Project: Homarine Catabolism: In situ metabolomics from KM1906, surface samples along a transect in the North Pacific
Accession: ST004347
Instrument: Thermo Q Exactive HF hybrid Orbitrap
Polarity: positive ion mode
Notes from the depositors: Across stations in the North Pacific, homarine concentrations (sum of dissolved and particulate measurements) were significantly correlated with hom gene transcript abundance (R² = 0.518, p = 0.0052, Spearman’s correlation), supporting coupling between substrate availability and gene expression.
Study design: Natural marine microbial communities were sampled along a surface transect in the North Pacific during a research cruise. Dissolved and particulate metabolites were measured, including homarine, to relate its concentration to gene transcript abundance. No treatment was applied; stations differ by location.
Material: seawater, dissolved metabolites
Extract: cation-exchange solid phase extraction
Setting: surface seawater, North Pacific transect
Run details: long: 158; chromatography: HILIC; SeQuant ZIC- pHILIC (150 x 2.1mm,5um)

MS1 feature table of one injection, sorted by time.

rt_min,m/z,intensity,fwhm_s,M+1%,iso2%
3.82,133.076,6.5e4,39,-,-
3.82,105.045,4.1e4,62,-,-
3.82,315.301,3.9e4,43,-,-
3.82,145.016,3.6e4,23,-,-
3.82,145.097,3.0e4,30,-,-
3.82,167.053,2.6e4,6,-,-
3.82,268.072,2.4e4,9,-,-
3.82,203.045,2.4e4,33,-,-
3.82,215.053,1.8e4,8,-,-
3.83,136.039,1.3e5,22,-,-
3.83,111.064,8.7e4,25,-,-
3.83,240.066,7.2e4,83,-,-
3.83,230.248,6.2e4,64,-,-
3.83,313.997,5.4e4,26,-,-
3.83,208.093,3.2e4,15,-,-
3.83,92.050,2.7e4,45,-,-
3.83,256.060,2.4e4,61,-,-
3.83,437.346,2.3e4,9,-,-
3.83,314.148,2.1e4,14,-,-
3.85,126.040,1.2e5,31,-,-
3.85,128.047,1.2e5,31,-,-
3.85,161.005,1.0e5,22,-,-
3.85,257.153,5.9e4,35,-,-
3.85,159.999,5.1e4,21,-,-
3.85,156.029,3.9e4,11,-,-
3.85,98.037,3.3e4,11,-,-
3.85,112.067,3.2e4,5,-,-
3.85,155.118,2.9e4,41,-,-
3.85,289.249,2.7e4,55,-,-
3.85,242.064,2.3e4,5,-,-
3.86,127.043,1.3e5,12,-,-
3.86,103.048,4.9e4,9,-,-
3.86,158.081,3.1e4,28,-,-
3.86,226.053,2.6e4,12,-,-
3.86,213.094,2.3e4,6,-,-
3.86,106.066,2.2e4,6,-,-
3.86,84.057,1.7e4,9,-,-
3.88,61.040,1.4e5,101,-,-
3.88,166.069,3.1e4,24,-,-
3.88,71.069,2.8e4,20,-,-
3.88,111.045,2.7e4,26,-,-
3.88,117.041,2.6e4,11,-,-
3.88,198.128,2.6e4,18,-,-
3.89,119.061,1.3e5,34,-,-
3.89,374.020,8.1e4,30,-,-
3.89,400.888,6.7e4,81,-,-
3.89,384.359,4.1e4,15,-,-
3.89,123.681,3.9e4,32,-,-
3.89,191.111,2.6e4,70,-,-
3.91,118.123,7.6e4,37,-,-
3.91,163.100,5.7e4,34,-,-
3.91,142.086,3.8e4,62,-,-
3.91,102.051,3.4e4,11,-,-
3.91,355.369,3.3e4,26,-,-
3.91,101.047,3.2e4,10,-,-
3.91,186.113,3.0e4,61,-,-
3.91,268.072,2.8e4,8,-,-
3.91,253.061,2.7e4,24,-,-
3.91,312.229,2.5e4,16,-,-
3.91,225.135,2.4e4,8,-,-
3.91,97.048,2.2e4,9,-,-
3.91,75.094,2.1e4,12,-,-
3.91,137.107,2.1e4,49,-,-
3.91,142.004,1.9e4,12,-,-
3.92,162.066,1.4e5,58,16,-
3.92,140.062,5.1e4,48,-,-
3.92,155.082,3.0e4,28,-,-
3.92,182.118,2.9e4,15,-,-
3.94,130.060,7.6e4,29,-,-
3.94,197.071,2.9e4,11,-,-
3.94,65.027,2.1e4,14,-,-
3.94,297.041,2.1e4,10,-,-
3.94,200.128,1.9e4,15,-,-
3.95,199.169,2.9e4,42,-,-
3.95,104.107,2.3e4,15,-,-
3.95,101.060,2.2e4,36,-,-
3.95,216.077,2.2e4,25,-,-
3.95,360.180,2.0e4,7,-,-
3.97,182.081,3.1e4,13,-,-
3.97,117.111,2.6e4,26,-,-
3.97,264.066,2.1e4,9,-,-
3.97,178.050,2.0e4,11,-,-
3.98,148.039,5.5e4,33,-,-
3.98,170.071,2.8e4,28,-,-
3.98,382.877,2.6e4,9,-,-
3.98,156.991,2.1e4,8,-,-
3.98,112.087,1.9e4,7,-,-
3.98,268.155,1.8e4,5,-,-
4.00,212.212,3.6e4,49,-,-
4.00,186.953,3.5e4,62,-,-
4.00,211.108,3.2e4,18,-,-
4.00,244.264,3.2e4,45,-,-
4.00,195.088,3.1e4,79,-,-
4.00,151.050,3.1e4,17,-,-
4.00,232.061,2.8e4,50,-,-
4.00,194.045,2.7e4,34,-,-
4.00,256.166,2.6e4,10,-,-
4.00,195.076,2.2e4,16,-,-
4.00,117.139,2.1e4,5,-,-
4.00,222.113,2.0e4,34,-,-
4.00,132.121,2.0e4,5,-,-
4.00,112.067,2.0e4,15,-,-
4.00,166.086,1.9e4,10,-,-
4.01,127.043,1.3e5,22,-,-
4.01,191.045,8.1e4,43,-,-
4.01,79.042,4.3e4,29,-,-
4.01,227.298,3.2e4,48,-,-
4.01,289.248,2.7e4,4,-,-
4.01,215.082,2.4e4,6,-,-
4.01,174.066,2.2e4,21,-,-
4.01,213.077,2.2e4,6,-,-
4.01,382.131,2.1e4,7,-,-
4.01,191.082,2.0e4,16,-,-
4.03,338.056,3.1e4,16,-,-
4.03,186.113,2.9e4,39,-,-
4.03,148.051,2.7e4,13,-,-
4.05,89.080,7.2e4,14,-,-
4.05,478.865,2.4e4,7,-,-
4.06,227.292,3.1e4,28,-,-
4.06,129.102,2.7e4,94,-,-
4.06,322.910,2.5e4,15,-,-
4.06,482.406,2.2e4,7,-,-
4.06,128.144,2.0e4,70,-,-
4.08,396.917,3.3e4,55,-,-
4.08,159.030,2.6e4,26,-,-
4.08,288.113,2.5e4,29,-,-
4.08,193.134,2.2e4,12,-,-
4.08,202.108,1.8e4,8,-,-
4.09,82.066,2.0e4,9,-,-
4.09,269.056,1.8e4,7,-,-
4.09,113.079,1.8e4,7,-,-
4.11,493.328,2.9e4,34,-,-
4.11,286.213,2.5e4,60,-,-
4.11,256.060,2.1e4,38,-,-
4.11,166.080,2.1e4,12,-,-
4.11,97.992,2.0e4,22,-,-
4.11,246.243,1.7e4,9,-,-
4.12,405.135,2.2e4,19,-,-
4.12,196.097,2.0e4,24,-,-
4.12,226.108,1.9e4,8,-,-
4.12,161.032,1.7e4,7,-,-
4.14,180.066,5.2e4,42,-,-
4.14,131.061,3.6e4,15,-,-
4.14,478.866,2.8e4,15,-,-
4.14,416.374,1.8e4,7,-,-
4.15,342.107,4.8e4,64,-,-
4.15,96.056,3.2e4,18,-,-
4.17,213.160,3.0e4,17,-,-
4.17,314.148,2.7e4,40,-,-
4.17,167.107,2.5e4,14,-,-
4.17,131.163,2.3e4,25,-,-
4.17,438.379,2.1e4,8,-,-
4.17,132.121,1.7e4,12,-,-
4.18,214.061,1.1e5,98,-,-
4.18,93.041,6.0e4,111,-,-
4.18,115.087,4.0e4,13,-,-
4.18,324.217,2.9e4,105,-,-
4.18,155.118,2.6e4,16,-,-
4.18,141.038,2.5e4,26,-,-
4.18,122.072,2.4e4,11,-,-
4.18,103.048,2.4e4,8,-,-
4.18,283.071,2.3e4,10,-,-
4.18,104.107,2.2e4,8,-,-
4.18,243.076,2.0e4,9,-,-
4.18,184.038,1.7e4,8,-,-
4.20,141.139,9.4e4,29,-,-
4.20,112.051,8.4e4,26,-,-
4.20,131.061,2.7e4,26,-,-
4.20,108.045,2.6e4,18,-,-
4.20,242.056,2.3e4,21,-,-
4.20,112.087,2.1e4,22,-,-
4.20,243.207,1.9e4,23,-,-
4.20,268.072,1.8e4,7,-,-
4.21,84.058,3.2e4,15,-,-
4.21,475.298,2.7e4,17,-,-
4.21,84.045,2.6e4,22,-,-
4.21,227.295,2.6e4,10,-,-
4.21,161.071,2.6e4,23,-,-
4.21,157.097,2.3e4,9,-,-
4.21,60.058,2.3e4,31,-,-
4.21,228.076,2.0e4,8,-,-
4.23,261.121,5.6e4,139,-,-
4.23,142.069,3.2e4,29,-,-
4.23,208.170,2.4e4,8,-,-
4.23,355.935,1.7e4,8,-,-
4.24,144.928,3.3e4,33,-,-
4.24,117.103,2.2e4,39,-,-
4.24,254.056,2.1e4,6,-,-
4.24,322.910,1.6e4,10,-,-
4.26,141.114,8.8e4,21,-,-
4.26,234.185,3.7e4,213,-,-
4.26,167.045,3.4e4,28,-,-
4.26,148.051,2.6e4,19,-,-
4.26,158.081,2.4e4,19,-,-
4.26,183.169,2.3e4,37,-,-
4.26,356.280,2.1e4,25,-,-
4.26,209.013,2.0e4,8,-,-
4.26,262.144,1.7e4,6,-,-
4.27,149.060,2.6e4,46,-,-
4.27,196.091,2.6e4,9,-,-
4.27,128.107,2.5e4,20,-,-
4.27,154.086,2.4e4,32,-,-
4.27,266.056,2.3e4,10,-,-
4.27,251.223,1.7e4,8,-,-
4.27,200.128,1.6e4,9,-,-
4.29,187.062,3.3e4,67,-,-
4.29,183.998,2.5e4,34,-,-
4.29,709.515,1.9e4,23,-,-
4.29,213.078,1.8e4,8,-,-
4.29,189.149,1.8e4,13,-,-
4.30,170.045,7.9e4,19,-,-
4.30,94.029,3.0e4,38,-,-
4.30,117.066,2.8e4,28,-,-
4.30,107.086,2.4e4,5,-,-
4.30,381.384,2.0e4,12,-,-
4.30,302.306,1.9e4,11,-,-
4.32,113.035,3.7e4,29,-,-
4.32,155.053,1.9e4,16,-,-
4.32,199.054,1.8e4,8,-,-
4.34,137.107,2.4e4,61,-,-
4.34,281.056,1.8e4,16,-,-
4.34,268.080,1.8e4,8,-,-
4.35,135.055,8.5e4,28,-,-
4.35,168.946,2.6e4,17,-,-
4.35,170.072,1.9e4,18,-,-
4.37,136.051,1.0e5,29,-,-
4.37,153.077,2.1e4,7,-,-
4.38,112.040,9.1e4,36,-,-
4.38,179.064,2.3e4,57,-,-
4.40,152.034,2.8e4,18,-,-
4.40,151.097,2.1e4,26,-,-
4.41,97.065,1.8e4,28,-,-
4.43,135.067,3.4e4,59,-,-
4.43,218.073,2.5e4,48,-,-
4.44,209.013,2.1e4,10,-,-
4.44,242.056,1.7e4,8,-,-
4.46,383.153,6.7e4,50,-,-
4.46,150.066,4.8e4,34,-,-
4.46,159.067,4.1e4,29,-,-
4.46,180.102,2.3e4,44,-,-
4.46,196.091,2.1e4,8,-,-
4.46,243.077,2.0e4,11,-,-
4.46,198.149,1.8e4,10,-,-
4.49,478.865,2.0e4,12,-,-
4.49,166.086,1.6e4,9,-,-
4.50,170.118,2.3e4,11,-,-
4.50,160.133,2.3e4,43,-,-
4.50,206.056,2.2e4,34,-,-
4.50,382.877,1.9e4,6,-,-
4.52,235.108,8.5e4,41,-,-
4.52,167.107,1.8e4,28,-,-
4.54,98.051,1.2e5,5,-,-
4.54,140.054,3.2e4,42,-,-
4.54,438.379,2.3e4,27,-,-
4.54,428.276,2.1e4,15,-,-
4.54,218.211,1.7e4,27,-,-
4.54,116.050,1.7e4,29,-,-
4.54,358.234,1.6e4,16,-,-
4.55,120.056,7.3e4,8,-,-
4.55,107.061,6.5e4,9,-,-
4.55,69.045,5.1e4,15,-,-
4.55,123.056,4.6e4,17,-,-
4.55,122.060,3.1e4,45,-,-
4.55,382.130,1.9e4,10,-,-
4.55,134.097,1.8e4,16,-,-
4.57,84.057,2.9e4,24,-,-
4.57,101.061,2.6e4,6,-,-
4.57,360.181,2.5e4,29,-,-
4.57,242.064,2.2e4,12,-,-
4.57,108.045,2.2e4,12,-,-
4.57,120.081,2.1e4,13,-,-
4.58,250.051,3.0e4,44,-,-
4.58,258.170,2.8e4,18,-,-
4.58,343.154,2.2e4,20,-,-
4.58,107.086,1.7e4,8,-,-
4.60,219.048,3.0e4,95,-,-
4.60,84.081,2.9e4,38,-,-
4.60,230.056,2.6e4,69,-,-
4.60,289.249,2.4e4,37,-,-
4.60,521.359,2.2e4,15,-,-
4.60,234.040,1.8e4,15,-,-
4.60,230.065,1.8e4,28,-,-
4.61,164.047,3.8e4,20,-,-
4.61,244.264,2.5e4,57,-,-
4.61,165.139,2.1e4,12,-,-
4.61,147.081,1.9e4,14,-,-
4.61,216.077,1.9e4,16,-,-
4.61,151.058,1.8e4,6,-,-
4.63,62.982,8.1e4,61,-,-
4.63,192.066,3.7e4,48,-,-
4.63,109.076,2.5e4,31,-,-
4.63,178.061,2.3e4,77,-,-
4.63,259.072,2.3e4,60,-,-
4.63,144.081,2.1e4,11,-,-
4.63,124.051,1.9e4,18,-,-
4.63,157.097,1.9e4,17,-,-
4.63,208.170,1.8e4,12,-,-
4.63,101.080,1.6e4,6,-,-
4.64,155.082,3.5e4,63,-,-
4.64,127.087,3.4e4,38,-,-
4.64,165.057,3.2e4,35,-,-
4.64,329.280,3.1e4,101,-,-
4.64,405.135,2.4e4,14,-,-
4.64,213.077,2.0e4,14,-,-
4.64,125.082,1.9e4,11,-,-
4.64,112.112,1.8e4,17,-,-
4.66,200.128,3.9e4,37,-,-
4.66,167.082,2.0e4,39,-,-
4.66,71.050,1.9e4,7,-,-
4.66,338.056,1.8e4,32,-,-
4.66,142.004,1.7e4,11,-,-
4.67,273.089,8.5e4,34,-,-
4.67,173.043,4.3e4,32,-,-
4.67,256.166,3.0e4,79,-,-
4.67,709.515,2.7e4,8,-,-
4.67,126.075,2.4e4,31,-,-
4.67,97.992,2.4e4,20,-,-
4.67,391.961,1.8e4,20,-,-
4.69,194.064,2.5e4,44,-,-
4.69,70.041,2.3e4,8,-,-
4.69,114.105,2.2e4,88,-,-
4.69,132.121,2.0e4,38,-,-
4.70,186.185,2.7e4,44,-,-
4.70,246.134,2.5e4,36,-,-
4.70,186.009,2.2e4,29,-,-
4.70,199.049,2.2e4,53,-,-
4.70,225.135,2.2e4,75,-,-
4.70,136.076,2.1e4,20,-,-
4.70,180.982,1.7e4,10,-,-
4.70,113.079,1.7e4,9,-,-
4.72,101.062,7.5e4,9,-,-
4.72,243.077,2.2e4,11,-,-
4.72,213.160,2.1e4,59,-,-
4.72,218.936,1.8e4,13,-,-
4.73,420.332,4.7e4,34,-,-
4.73,97.051,3.6e4,16,-,-
4.73,343.154,2.5e4,24,-,-
4.73,278.903,2.5e4,47,-,-
4.73,188.006,2.3e4,23,-,-
4.73,168.946,2.3e4,18,-,-
4.73,165.139,2.1e4,25,-,-
4.73,428.276,1.9e4,8,-,-
4.75,60.058,1.8e4,10,-,-
4.76,84.058,4.0e4,25,-,-
4.76,198.128,3.2e4,33,-,-
4.76,104.037,2.3e4,8,-,-
4.76,460.270,1.7e4,15,-,-
4.78,100.058,1.2e5,29,-,-
4.78,100.052,6.7e4,24,-,-
4.78,154.086,2.6e4,8,-,-
4.78,394.353,2.4e4,28,-,-
4.78,113.071,2.4e4,59,-,-
4.80,131.163,2.0e4,48,-,-
4.80,210.029,1.9e4,7,-,-
4.80,244.061,1.8e4,5,-,-
4.80,234.134,1.7e4,5,-,-
4.80,346.026,1.7e4,7,-,-
4.81,98.045,8.9e4,16,-,-
4.81,212.033,2.7e4,63,-,-
4.81,208.118,2.6e4,26,-,-
4.81,133.105,2.6e4,89,-,-
4.81,68.050,2.4e4,90,-,-
4.81,237.066,2.3e4,23,-,-
4.81,281.056,1.9e4,6,-,-
4.81,173.071,1.7e4,9,-,-
4.83,193.060,8.2e4,43,-,-
4.83,101.062,7.8e4,12,-,-
4.83,203.045,2.7e4,39,-,-
4.83,96.290,1.7e4,10,-,-
4.84,147.055,1.4e5,32,-,-
4.84,288.290,4.3e4,24,-,-
4.84,208.935,2.0e4,34,-,-
4.84,178.123,1.9e4,43,-,-
4.84,198.149,1.7e4,18,-,-
4.84,170.154,1.7e4,20,-,-
4.86,101.055,1.3e5,28,-,-
4.86,146.081,5.1e4,48,-,-
4.86,137.071,2.6e4,28,-,-
4.86,97.992,2.1e4,34,-,-
4.86,256.059,1.8e4,10,-,-
4.86,206.056,1.6e4,11,-,-
4.87,145.040,6.8e4,37,-,-
4.87,145.061,6.5e4,28,-,-
4.87,145.067,3.8e4,26,-,-
4.87,273.976,2.6e4,22,-,-
4.87,95.801,1.8e4,8,-,-
4.87,106.066,1.8e4,17,-,-
4.87,493.328,1.6e4,13,-,-
4.89,99.055,1.2e5,24,-,-
4.89,99.049,7.6e4,26,-,-
4.89,172.884,3.6e4,11,-,-
4.89,155.118,2.4e4,42,-,-
4.89,339.088,2.1e4,52,-,-
4.90,141.047,4.9e4,29,-,-
4.90,227.291,2.1e4,6,-,-
4.90,205.069,2.0e4,16,-,-
4.92,172.097,2.8e4,43,-,-
4.92,115.051,2.5e4,25,-,-
4.92,246.243,1.8e4,24,-,-
4.92,181.015,1.7e4,12,-,-
